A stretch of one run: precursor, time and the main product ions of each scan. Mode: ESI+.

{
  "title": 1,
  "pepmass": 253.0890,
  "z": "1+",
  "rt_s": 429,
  "x": [59.0612,116.9682,195.0360,108.9269,168.9839,132.9629,126.9373,92.0223,150.9556],
  "ab": [1.00,0.50,0.46,0.38,0.24,0.13,0.07,0.06,0.05]
}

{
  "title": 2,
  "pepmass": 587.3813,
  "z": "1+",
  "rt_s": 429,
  "x": [587.3790,217.0179,195.0362,393.0358,116.9681,393.2963,196.0388,393.3466,117.9715,394.0374],
  "ab": [1.00,0.63,0.34,0.24,0.24,0.14,0.11,0.08,0.02,0.02]
}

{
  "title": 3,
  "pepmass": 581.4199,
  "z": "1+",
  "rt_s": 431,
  "x": [564.3922,326.1627,565.3954,242.1049,243.0896,57.0707,60.0816,252.0895,59.0613,159.0316],
  "ab": [1.00,0.33,0.11,0.09,0.08,0.08,0.07,0.05,0.04,0.04]
}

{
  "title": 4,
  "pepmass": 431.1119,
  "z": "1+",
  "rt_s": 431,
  "x": [116.9682,195.0359,237.0828,60.0816,268.2996,92.0207,59.0611,134.9785,311.3053,413.3412,85.0652,90.9769],
  "ab": [1.00,0.97,0.92,0.54,0.11,0.09,0.05,0.05,0.05,0.05,0.04,0.03]
}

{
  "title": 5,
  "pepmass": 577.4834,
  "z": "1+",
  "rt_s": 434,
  "x": [81.0705,95.0860,121.1013,67.0550,559.4741,69.0706,139.1116,97.1017,93.0703,203.1275,83.0861,109.1015,92.0211,375.3606],
  "ab": [1.00,0.72,0.67,0.62,0.62,0.59,0.56,0.43,0.40,0.37,0.32,0.32,0.30,0.29]
}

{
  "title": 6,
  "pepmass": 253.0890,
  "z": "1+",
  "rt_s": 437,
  "x": [59.0612,116.9682,195.0360,108.9268,168.9839,132.9631,126.9369,150.9556],
  "ab": [1.00,0.53,0.44,0.33,0.22,0.10,0.06,0.04]
}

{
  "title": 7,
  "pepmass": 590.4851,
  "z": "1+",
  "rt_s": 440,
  "x": [396.4561,120.0809,180.1017,397.4600,326.1642,412.3216],
  "ab": [1.00,0.54,0.25,0.16,0.04,0.03]
}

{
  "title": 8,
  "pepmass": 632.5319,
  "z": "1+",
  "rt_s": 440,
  "x": [396.4562,397.4595,116.9683,195.0361,237.0832,92.0214],
  "ab": [1.00,0.14,0.13,0.12,0.07,0.04]
}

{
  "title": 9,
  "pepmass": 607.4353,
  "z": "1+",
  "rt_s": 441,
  "x": [590.4078,326.1625,217.0182,242.1052,413.2672,243.0888,591.4149,57.0707,506.3563,252.0894,89.0601,327.1663,159.0318],
  "ab": [1.00,0.95,0.43,0.23,0.23,0.19,0.17,0.13,0.12,0.10,0.08,0.07,0.06]
}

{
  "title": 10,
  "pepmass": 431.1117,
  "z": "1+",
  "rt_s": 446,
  "x": [116.9682,195.0361,237.0827,358.3076,359.3110,268.2997,58.0658,134.9786,59.0611,311.3054,413.3406,60.0814],
  "ab": [1.00,0.81,0.72,0.40,0.19,0.15,0.12,0.10,0.09,0.05,0.05,0.05]
}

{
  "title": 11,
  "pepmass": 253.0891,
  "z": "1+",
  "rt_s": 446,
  "x": [59.0612,116.9682,195.0360,108.9268,168.9838,132.9632,126.9371,193.0027,150.9556,211.0293],
  "ab": [1.00,0.54,0.42,0.32,0.20,0.10,0.07,0.05,0.04,0.03]
}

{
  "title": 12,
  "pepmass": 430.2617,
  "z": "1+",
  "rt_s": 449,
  "x": [358.3079,116.9682,195.0361,237.0823,430.2606,359.3111,59.0611,92.0219,104.0533,268.3002,394.2839,164.0738,134.9782,60.0816],
  "ab": [1.00,0.53,0.51,0.49,0.40,0.12,0.10,0.09,0.05,0.05,0.04,0.04,0.04,0.03]
}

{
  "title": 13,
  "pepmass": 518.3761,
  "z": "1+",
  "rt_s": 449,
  "x": [361.1922,473.3176,305.1298,417.2549,249.0671,362.1952,518.3754,474.3219,57.0708,306.1335,418.2590],
  "ab": [1.00,0.62,0.52,0.40,0.29,0.08,0.08,0.07,0.04,0.04,0.04]
}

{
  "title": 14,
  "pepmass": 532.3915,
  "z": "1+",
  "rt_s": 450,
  "x": [59.0612,361.1922,473.3176,305.1296,60.0815,417.2548,249.0671,532.3905,474.3210,362.1955,57.0708],
  "ab": [1.00,0.77,0.50,0.35,0.34,0.28,0.22,0.08,0.05,0.05,0.03]
}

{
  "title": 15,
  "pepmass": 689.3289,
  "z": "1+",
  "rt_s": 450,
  "x": [495.2994,217.0177,496.3035,98.0968,156.1381,198.1855,55.0338],
  "ab": [1.00,0.45,0.12,0.10,0.08,0.06,0.05]
}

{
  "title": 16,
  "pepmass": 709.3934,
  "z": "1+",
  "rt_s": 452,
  "x": [116.9682,195.0361,237.0827,134.9784],
  "ab": [1.00,0.96,0.88,0.08]
}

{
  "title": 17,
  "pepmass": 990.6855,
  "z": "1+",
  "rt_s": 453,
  "x": [361.1923,473.3179,417.2551,518.3756,305.1299,249.0679,474.3226,418.2574,92.0238,92.0184,362.1947],
  "ab": [1.00,0.75,0.67,0.55,0.37,0.18,0.07,0.06,0.06,0.03,0.03]
}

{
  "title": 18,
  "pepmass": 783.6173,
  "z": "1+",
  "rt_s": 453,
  "x": [361.1924,473.3180,305.1299,417.2547,249.0672,184.0735,362.1934,474.3211,268.2996],
  "ab": [1.00,0.75,0.55,0.41,0.36,0.28,0.12,0.08,0.03]
}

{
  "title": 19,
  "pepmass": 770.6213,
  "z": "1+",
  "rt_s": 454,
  "x": [361.1924,473.3177,305.1299,417.2555,249.0672,362.1959,474.3213,92.0200,57.0707],
  "ab": [1.00,0.64,0.50,0.38,0.31,0.09,0.08,0.06,0.04]
}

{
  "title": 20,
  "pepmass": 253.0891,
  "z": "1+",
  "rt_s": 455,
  "x": [59.0612,116.9682,195.0360,108.9268,168.9838,132.9629,126.9371,150.9556,193.0027],
  "ab": [1.00,0.53,0.49,0.41,0.33,0.15,0.08,0.05,0.05]
}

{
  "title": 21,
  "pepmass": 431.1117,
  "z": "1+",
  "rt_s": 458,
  "x": [116.9682,195.0360,237.0829,134.9784,60.0815,59.0611,92.0233,268.3004,311.3036,83.0861,403.3617],
  "ab": [1.00,0.84,0.74,0.11,0.09,0.09,0.06,0.05,0.04,0.04,0.03]
}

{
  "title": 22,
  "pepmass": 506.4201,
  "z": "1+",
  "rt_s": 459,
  "x": [60.0816,184.0731,59.0611,377.1875,195.0359,116.9682,321.1248,57.0706,489.3124,265.0617,433.2498,86.0970,85.1019,81.0705],
  "ab": [1.00,0.58,0.24,0.19,0.18,0.16,0.13,0.11,0.11,0.09,0.05,0.05,0.05,0.05]
}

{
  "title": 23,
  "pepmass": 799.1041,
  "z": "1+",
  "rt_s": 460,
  "x": [217.0177,411.0473,184.0733,92.0228,86.0969,218.0210],
  "ab": [1.00,0.30,0.18,0.07,0.05,0.04]
}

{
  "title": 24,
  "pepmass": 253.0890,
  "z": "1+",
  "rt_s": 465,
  "x": [59.0612,116.9681,195.0359,108.9268,168.9841,132.9631,150.9557,126.9373],
  "ab": [1.00,0.53,0.42,0.36,0.24,0.10,0.04,0.04]
}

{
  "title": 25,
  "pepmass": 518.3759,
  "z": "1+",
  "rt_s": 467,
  "x": [60.0816,59.0612,347.1768,235.0513,459.3026,291.1143,518.3767,403.2398,473.3222,57.0707],
  "ab": [1.00,0.78,0.17,0.12,0.11,0.11,0.09,0.08,0.03,0.03]
}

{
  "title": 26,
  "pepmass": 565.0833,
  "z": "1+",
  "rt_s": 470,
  "x": [195.0361,116.9682,371.0541,329.0069,268.9494,89.0602,310.9972,118.9838,133.0860],
  "ab": [1.00,0.60,0.56,0.08,0.06,0.05,0.04,0.04,0.03]
}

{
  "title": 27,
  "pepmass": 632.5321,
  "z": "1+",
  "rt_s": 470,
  "x": [396.4560,397.4591,237.0827,116.9682,195.0363],
  "ab": [1.00,0.15,0.13,0.13,0.11]
}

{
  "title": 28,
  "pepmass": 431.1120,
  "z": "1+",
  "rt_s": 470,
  "x": [116.9681,195.0360,237.0827,60.0815,134.9786,268.2998,59.0611,92.0211,152.9886,69.0706,413.3429,311.3044],
  "ab": [1.00,0.82,0.61,0.10,0.09,0.09,0.09,0.07,0.04,0.04,0.03,0.03]
}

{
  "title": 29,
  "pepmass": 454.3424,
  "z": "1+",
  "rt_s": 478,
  "x": [413.2658,418.3652,454.3416,414.2705,301.1413,419.3679],
  "ab": [1.00,0.69,0.33,0.13,0.09,0.04]
}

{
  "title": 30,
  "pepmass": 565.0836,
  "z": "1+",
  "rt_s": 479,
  "x": [195.0361,371.0540,116.9682,329.0076,89.0603,268.9496,310.9968,118.9836,159.0147,372.0564],
  "ab": [1.00,0.63,0.62,0.08,0.06,0.05,0.05,0.04,0.03,0.03]
}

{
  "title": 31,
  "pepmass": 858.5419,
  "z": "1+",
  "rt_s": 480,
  "x": [184.0733,86.0970,124.9998,858.5434,92.0217,60.0814],
  "ab": [1.00,0.17,0.10,0.09,0.03,0.03]
}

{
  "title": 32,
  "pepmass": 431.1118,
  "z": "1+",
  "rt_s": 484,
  "x": [116.9682,195.0361,237.0827,134.9786,268.2993,92.0211,311.3056,60.0814,59.0611,238.0854],
  "ab": [1.00,0.87,0.72,0.11,0.09,0.07,0.06,0.04,0.04,0.03]
}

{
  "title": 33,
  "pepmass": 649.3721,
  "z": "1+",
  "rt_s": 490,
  "x": [649.3710,283.0105,92.0207,219.0395,455.3129,60.0816,217.0184,630.1209,340.1751,581.0980,481.3697],
  "ab": [1.00,0.61,0.09,0.04,0.03,0.03,0.03,0.02,0.02,0.02,0.02]
}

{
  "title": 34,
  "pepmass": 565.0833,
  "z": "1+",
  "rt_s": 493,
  "x": [195.0360,116.9681,371.0540,329.0071,89.0602,268.9491,310.9958,118.9838,184.8552,133.0859,159.0149],
  "ab": [1.00,0.64,0.61,0.08,0.06,0.06,0.05,0.04,0.03,0.03,0.03]
}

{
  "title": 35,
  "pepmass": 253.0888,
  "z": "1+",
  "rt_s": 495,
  "x": [59.0612,116.9682,195.0360,108.9268,168.9837,132.9630,92.0232,126.9372,193.0034],
  "ab": [1.00,0.48,0.44,0.35,0.23,0.10,0.06,0.05,0.04]
}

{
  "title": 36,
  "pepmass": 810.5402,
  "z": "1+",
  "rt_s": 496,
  "x": [184.0731,86.0969,810.5381,124.9998,60.0815],
  "ab": [1.00,0.16,0.13,0.08,0.04]
}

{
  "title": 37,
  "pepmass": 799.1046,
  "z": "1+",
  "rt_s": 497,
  "x": [217.0178,411.0464,184.0732,92.0218,86.0969,375.2079],
  "ab": [1.00,0.25,0.18,0.04,0.04,0.03]
}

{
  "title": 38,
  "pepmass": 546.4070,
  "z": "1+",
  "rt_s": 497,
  "x": [59.0611,375.2077,487.3331,319.1454,431.2704,263.0826,60.0815,100.1124,488.3354,546.4075,376.2114,57.0707,195.0362,432.2714],
  "ab": [1.00,0.70,0.62,0.40,0.29,0.25,0.24,0.17,0.08,0.07,0.06,0.05,0.04,0.03]
}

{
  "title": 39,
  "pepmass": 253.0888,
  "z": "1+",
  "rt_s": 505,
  "x": [59.0612,116.9682,195.0361,108.9268,168.9839,132.9626,126.9370,92.0228,193.0029],
  "ab": [1.00,0.53,0.44,0.34,0.21,0.10,0.05,0.05,0.04]
}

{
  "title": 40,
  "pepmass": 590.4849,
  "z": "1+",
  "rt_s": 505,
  "x": [237.0827,195.0360,116.9681,354.4087,134.9784,355.4124,152.9891,238.0856,92.0192],
  "ab": [1.00,0.87,0.84,0.31,0.08,0.05,0.05,0.04,0.04]
}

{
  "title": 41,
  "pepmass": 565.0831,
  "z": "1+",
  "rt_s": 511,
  "x": [195.0360,371.0540,116.9681,329.0068,89.0603,354.4092,268.9491,310.9962,118.9837,133.0862,159.0150],
  "ab": [1.00,0.63,0.60,0.08,0.08,0.08,0.05,0.05,0.04,0.04,0.03]
}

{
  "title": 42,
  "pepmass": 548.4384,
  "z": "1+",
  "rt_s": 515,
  "x": [354.4090,355.4124,195.0361,116.9682],
  "ab": [1.00,0.11,0.10,0.07]
}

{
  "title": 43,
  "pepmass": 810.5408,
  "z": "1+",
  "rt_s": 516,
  "x": [184.0731,86.0970,810.5388,124.9999,60.0815],
  "ab": [1.00,0.19,0.11,0.09,0.04]
}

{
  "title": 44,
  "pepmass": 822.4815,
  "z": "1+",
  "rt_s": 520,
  "x": [822.4798,184.0732,86.0970,92.0226,124.9993,188.9698,364.7957,252.1661,155.9809,355.4254],
  "ab": [1.00,0.11,0.03,0.03,0.01,0.01,0.01,0.01,0.01,0.01]
}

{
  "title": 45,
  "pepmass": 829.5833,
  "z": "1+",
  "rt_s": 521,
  "x": [219.1740,829.5846,92.0218,220.1764,814.1485],
  "ab": [1.00,0.37,0.13,0.04,0.03]
}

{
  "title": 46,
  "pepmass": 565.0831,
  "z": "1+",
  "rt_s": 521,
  "x": [195.0360,116.9681,371.0539,329.0072,89.0603,268.9494,310.9959,133.0861,118.9837,547.3313,372.0576],
  "ab": [1.00,0.61,0.59,0.09,0.09,0.07,0.06,0.05,0.04,0.03,0.03]
}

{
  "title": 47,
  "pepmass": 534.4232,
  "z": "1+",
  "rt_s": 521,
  "x": [195.0360,116.9681,340.3927,95.0859],
  "ab": [1.00,0.63,0.17,0.03]
}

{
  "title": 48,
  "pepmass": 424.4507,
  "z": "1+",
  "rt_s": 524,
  "x": [58.0659,352.3932,406.4431,284.3307,71.0861,57.0706,353.3980,92.0194,95.0857,81.0705,85.1016,92.0246,69.0703,83.0861],
  "ab": [1.00,0.77,0.19,0.12,0.11,0.10,0.06,0.06,0.04,0.04,0.04,0.04,0.04,0.03]
}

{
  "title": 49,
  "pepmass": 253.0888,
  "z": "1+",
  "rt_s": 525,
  "x": [59.0612,116.9681,195.0359,108.9267,168.9838,132.9629,126.9368,193.0030],
  "ab": [1.00,0.48,0.46,0.34,0.18,0.10,0.06,0.04]
}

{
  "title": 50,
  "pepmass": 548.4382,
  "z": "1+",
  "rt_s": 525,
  "x": [354.4088,355.4123,195.0359,116.9681,100.1124],
  "ab": [1.00,0.11,0.10,0.07,0.04]
}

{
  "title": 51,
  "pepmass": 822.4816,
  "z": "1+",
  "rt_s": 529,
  "x": [822.4761,184.0733,86.0970,124.9999,92.0233,146.9816],
  "ab": [1.00,0.82,0.18,0.09,0.05,0.04]
}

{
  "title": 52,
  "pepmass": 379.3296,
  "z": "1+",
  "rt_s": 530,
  "x": [83.0222,379.3282,319.2962,89.0603,92.0244,92.0192,296.3319],
  "ab": [1.00,0.54,0.17,0.05,0.05,0.04,0.03]
}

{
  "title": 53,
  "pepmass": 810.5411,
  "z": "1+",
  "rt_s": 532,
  "x": [184.0732,86.0970,810.5390,124.9999,60.0816],
  "ab": [1.00,0.17,0.11,0.10,0.04]
}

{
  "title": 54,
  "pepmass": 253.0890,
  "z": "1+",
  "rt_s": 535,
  "x": [59.0612,195.0359,116.9681,108.9267,168.9839,132.9632],
  "ab": [1.00,0.44,0.39,0.10,0.08,0.03]
}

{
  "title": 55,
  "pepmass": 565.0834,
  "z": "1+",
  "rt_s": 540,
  "x": [195.0359,371.0537,116.9681,329.0070,89.0601,268.9496,310.9959,118.9837,184.8559,159.0145,372.0554,59.0611,133.0857],
  "ab": [1.00,0.73,0.61,0.10,0.09,0.07,0.06,0.05,0.04,0.04,0.04,0.03,0.03]
}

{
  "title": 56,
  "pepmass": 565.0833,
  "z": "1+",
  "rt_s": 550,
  "x": [195.0360,371.0540,116.9681,329.0068,89.0602,268.9498,310.9964,372.0581,118.9840],
  "ab": [1.00,0.67,0.60,0.11,0.06,0.06,0.06,0.03,0.03]
}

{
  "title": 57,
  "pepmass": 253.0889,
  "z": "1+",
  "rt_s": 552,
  "x": [59.0612,195.0360,116.9681,108.9268,168.9840,132.9626,126.9375,211.0313],
  "ab": [1.00,0.47,0.47,0.35,0.23,0.09,0.05,0.03]
}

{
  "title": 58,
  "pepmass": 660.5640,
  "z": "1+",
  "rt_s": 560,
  "x": [424.4874,116.9681,237.0826,195.0357,425.4915],
  "ab": [1.00,0.13,0.12,0.11,0.10]
}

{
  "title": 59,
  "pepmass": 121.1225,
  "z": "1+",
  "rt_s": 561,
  "x": [60.0451,60.0532,59.0498,53.0030,65.0393,93.0449],
  "ab": [1.00,0.94,0.84,0.43,0.39,0.33]
}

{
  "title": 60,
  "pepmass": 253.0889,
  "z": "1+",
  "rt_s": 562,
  "x": [59.0612,116.9681,195.0359,108.9268,168.9838,132.9627,126.9373],
  "ab": [1.00,0.46,0.44,0.33,0.24,0.09,0.06]
}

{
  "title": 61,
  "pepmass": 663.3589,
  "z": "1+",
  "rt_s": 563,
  "x": [217.0176,469.3291,495.2651,439.2029,327.0779,426.4953,383.1405,607.3885,551.3288,425.4908,57.0707,195.0374,608.3882,408.3988],
  "ab": [1.00,0.73,0.53,0.33,0.31,0.30,0.27,0.20,0.18,0.18,0.07,0.05,0.05,0.04]
}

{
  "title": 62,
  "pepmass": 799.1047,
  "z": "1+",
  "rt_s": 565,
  "x": [217.0179,411.0462,184.0731,92.0208,218.0204],
  "ab": [1.00,0.28,0.14,0.05,0.04]
}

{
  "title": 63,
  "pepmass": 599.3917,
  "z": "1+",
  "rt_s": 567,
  "x": [599.3890,58.0657,231.0480,71.0860,57.0708,89.0604,97.1015,195.0363,376.3650,349.0904,73.0293,133.0863,359.2544,69.0704],
  "ab": [1.00,0.07,0.06,0.05,0.05,0.05,0.05,0.05,0.04,0.04,0.04,0.04,0.04,0.04]
}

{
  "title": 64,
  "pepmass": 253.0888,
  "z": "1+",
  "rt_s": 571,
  "x": [59.0612,195.0359,116.9681,108.9268,168.9839,132.9629,193.0027,92.0227,211.0307,126.9367,150.9553],
  "ab": [1.00,0.46,0.45,0.33,0.27,0.09,0.05,0.04,0.04,0.04,0.04]
}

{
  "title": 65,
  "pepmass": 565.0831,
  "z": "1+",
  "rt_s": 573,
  "x": [195.0360,371.0540,116.9682,329.0070,89.0601,310.9969,268.9494,118.9837,372.0573],
  "ab": [1.00,0.69,0.63,0.11,0.07,0.06,0.05,0.04,0.04]
}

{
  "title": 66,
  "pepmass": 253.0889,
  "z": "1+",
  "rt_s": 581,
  "x": [59.0612,116.9682,195.0360,108.9268,168.9838,132.9632,126.9371,193.0027],
  "ab": [1.00,0.48,0.46,0.37,0.23,0.11,0.04,0.04]
}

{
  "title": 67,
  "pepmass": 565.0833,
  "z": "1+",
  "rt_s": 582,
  "x": [195.0360,371.0540,116.9681,329.0072,268.9495,89.0602,370.4035,310.9969,118.9838,372.0569,159.0149],
  "ab": [1.00,0.62,0.59,0.09,0.08,0.06,0.06,0.05,0.04,0.04,0.03]
}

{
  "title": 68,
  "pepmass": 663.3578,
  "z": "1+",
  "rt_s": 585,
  "x": [217.0178,495.2653,469.3288,327.0757,439.2027,383.1407,184.0732,607.3903,551.3286,92.0198,470.3324,57.0707,92.0251,253.7389],
  "ab": [1.00,0.46,0.46,0.27,0.26,0.25,0.22,0.18,0.13,0.10,0.06,0.06,0.05,0.03]
}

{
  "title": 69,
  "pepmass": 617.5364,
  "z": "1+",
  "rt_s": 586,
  "x": [572.4783,292.2016,104.1074,617.5359,209.1282,573.4812,208.1442,218.1285,554.4646,57.0708,86.0969,184.0732,125.0711,126.0551],
  "ab": [1.00,0.33,0.20,0.17,0.15,0.13,0.08,0.07,0.06,0.05,0.05,0.04,0.04,0.04]
}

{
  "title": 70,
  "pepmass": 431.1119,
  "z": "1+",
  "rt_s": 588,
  "x": [116.9681,195.0361,237.0827,134.9787,92.0196,92.0251,90.9769],
  "ab": [1.00,0.97,0.78,0.10,0.09,0.03,0.03]
}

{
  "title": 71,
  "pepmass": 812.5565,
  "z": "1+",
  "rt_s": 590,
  "x": [184.0732,86.0970,812.5538,124.9999,60.0814],
  "ab": [1.00,0.16,0.11,0.09,0.03]
}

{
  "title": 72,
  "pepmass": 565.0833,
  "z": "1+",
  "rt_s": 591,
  "x": [195.0360,371.0540,116.9681,329.0070,268.9494,89.0602,310.9965,370.4056,118.9840,372.0573,159.0152,133.0859],
  "ab": [1.00,0.74,0.55,0.11,0.08,0.08,0.07,0.06,0.04,0.03,0.03,0.03]
}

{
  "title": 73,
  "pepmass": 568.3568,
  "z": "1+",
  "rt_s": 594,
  "x": [330.1268,182.0633,149.0707,297.1471,568.3582,150.0911,120.0809,331.1298,151.0990,168.1017,136.0755],
  "ab": [1.00,0.44,0.20,0.15,0.15,0.10,0.09,0.06,0.06,0.06,0.04]
}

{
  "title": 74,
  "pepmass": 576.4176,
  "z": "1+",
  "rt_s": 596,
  "x": [363.1715,520.3548,251.0464,307.1092,475.2969,419.2343,57.0707,521.3578,364.1744,476.3003,308.1128,420.2385],
  "ab": [1.00,0.72,0.66,0.64,0.62,0.34,0.11,0.10,0.07,0.06,0.04,0.04]
}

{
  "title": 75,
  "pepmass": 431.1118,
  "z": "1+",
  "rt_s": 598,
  "x": [116.9682,195.0361,237.0827,92.0226,134.9788,152.9889],
  "ab": [1.00,0.94,0.69,0.07,0.06,0.03]
}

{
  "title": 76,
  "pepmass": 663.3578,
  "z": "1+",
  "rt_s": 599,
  "x": [217.0178,469.3284,495.2672,383.1399,439.2041,327.0784,607.3907,551.3278,195.0361,57.0705,92.0197,59.0612,92.0251,470.3295],
  "ab": [1.00,0.66,0.31,0.20,0.19,0.17,0.15,0.12,0.10,0.09,0.08,0.05,0.03,0.03]
}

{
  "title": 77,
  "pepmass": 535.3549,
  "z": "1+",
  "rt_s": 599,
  "x": [251.0464,363.1715,307.1092,419.2343,475.2970,57.0707,364.1753,476.3008,60.0816,420.2384,308.1133,252.0491],
  "ab": [1.00,0.76,0.58,0.44,0.39,0.16,0.07,0.06,0.06,0.04,0.03,0.03]
}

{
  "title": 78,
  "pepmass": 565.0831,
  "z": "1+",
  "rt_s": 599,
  "x": [195.0360,371.0539,116.9681,89.0602,370.4042,268.9496,329.0070,59.0611,133.0856,310.9964,547.3306,92.0213,118.9836,58.0659],
  "ab": [1.00,0.64,0.62,0.15,0.09,0.08,0.08,0.06,0.06,0.06,0.05,0.05,0.04,0.04]
}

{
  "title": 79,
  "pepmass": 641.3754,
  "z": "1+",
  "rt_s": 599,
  "x": [195.0360,116.9681,111.0919,361.2319],
  "ab": [1.00,0.70,0.38,0.06]
}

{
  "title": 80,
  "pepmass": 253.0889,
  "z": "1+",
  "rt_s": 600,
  "x": [59.0612,116.9682,195.0360,108.9268,168.9839,132.9627,126.9371],
  "ab": [1.00,0.46,0.42,0.22,0.13,0.07,0.04]
}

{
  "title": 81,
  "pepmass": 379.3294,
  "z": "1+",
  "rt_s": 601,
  "x": [83.0222,379.3292,319.2961,296.3307,92.0205,269.0033,89.0602,338.3415,73.0288,220.7731,292.2215,135.1709,91.9326],
  "ab": [1.00,0.60,0.24,0.13,0.10,0.07,0.04,0.04,0.04,0.03,0.03,0.03,0.03]
}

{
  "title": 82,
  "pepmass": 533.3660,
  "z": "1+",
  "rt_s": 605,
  "x": [195.0361,116.9682,235.0783,59.0612,475.3131,457.3637,134.9788],
  "ab": [1.00,0.46,0.38,0.14,0.12,0.04,0.04]
}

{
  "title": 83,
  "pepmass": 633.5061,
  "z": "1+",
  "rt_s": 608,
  "x": [633.5070,353.2657,59.0612,339.2494,438.5049,337.2336,92.0229,439.5066,351.2521,354.2737,195.0377,170.1471,60.0814,240.1855],
  "ab": [1.00,0.25,0.18,0.10,0.05,0.02,0.02,0.02,0.02,0.02,0.02,0.01,0.01,0.01]
}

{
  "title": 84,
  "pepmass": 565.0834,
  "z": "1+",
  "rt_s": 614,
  "x": [195.0359,371.0538,116.9681,329.0069,89.0603,310.9968,268.9502,118.9840,159.0145,133.0858,372.0577,184.8558,134.9783],
  "ab": [1.00,0.71,0.68,0.08,0.08,0.06,0.06,0.04,0.04,0.04,0.04,0.04,0.03]
}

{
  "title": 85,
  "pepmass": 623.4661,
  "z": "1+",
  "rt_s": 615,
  "x": [606.4393,326.1627,242.1053,243.0892,607.4406,57.0708,252.0897,159.0321,92.0238,604.6356],
  "ab": [1.00,0.42,0.14,0.14,0.13,0.07,0.07,0.04,0.03,0.03]
}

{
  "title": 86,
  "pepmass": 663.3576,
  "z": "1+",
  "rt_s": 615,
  "x": [217.0178,469.3287,495.2657,439.2037,470.3314,607.3870,383.1404,551.3271,327.0777,92.0231],
  "ab": [1.00,0.65,0.17,0.10,0.08,0.08,0.07,0.06,0.06,0.06]
}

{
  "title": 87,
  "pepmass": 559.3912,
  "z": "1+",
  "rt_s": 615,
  "x": [391.2029,503.3282,447.2656,335.1404,279.0782,261.0669,185.0364,504.3333,317.1301,57.0706,392.2061,448.2685,55.9257],
  "ab": [1.00,0.97,0.47,0.42,0.20,0.16,0.11,0.10,0.10,0.09,0.07,0.06,0.04]
}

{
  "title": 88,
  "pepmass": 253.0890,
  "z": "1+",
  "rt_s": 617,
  "x": [59.0612,116.9682,195.0360,108.9268,168.9838,132.9628,126.9374,92.0213,150.9556,193.0032],
  "ab": [1.00,0.54,0.46,0.41,0.28,0.12,0.08,0.05,0.04,0.04]
}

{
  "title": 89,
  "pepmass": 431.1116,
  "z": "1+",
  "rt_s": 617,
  "x": [116.9681,195.0359,237.0828,134.9787,165.0913],
  "ab": [1.00,0.90,0.77,0.08,0.08]
}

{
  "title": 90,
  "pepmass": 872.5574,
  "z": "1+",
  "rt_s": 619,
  "x": [184.0733,86.0970,872.5524,124.9998],
  "ab": [1.00,0.19,0.10,0.10]
}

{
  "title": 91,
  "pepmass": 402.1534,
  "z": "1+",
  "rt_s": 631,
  "x": [374.1469,241.0944,402.1530,70.0532,173.0205,83.0609,262.0842,212.0685,331.1288,188.0678,198.0528,229.0942,118.0651,257.0885],
  "ab": [1.00,0.19,0.14,0.14,0.13,0.11,0.09,0.09,0.09,0.09,0.05,0.05,0.05,0.04]
}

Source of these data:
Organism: Homo sapiens
Instrument: Q-Exactive MS
Study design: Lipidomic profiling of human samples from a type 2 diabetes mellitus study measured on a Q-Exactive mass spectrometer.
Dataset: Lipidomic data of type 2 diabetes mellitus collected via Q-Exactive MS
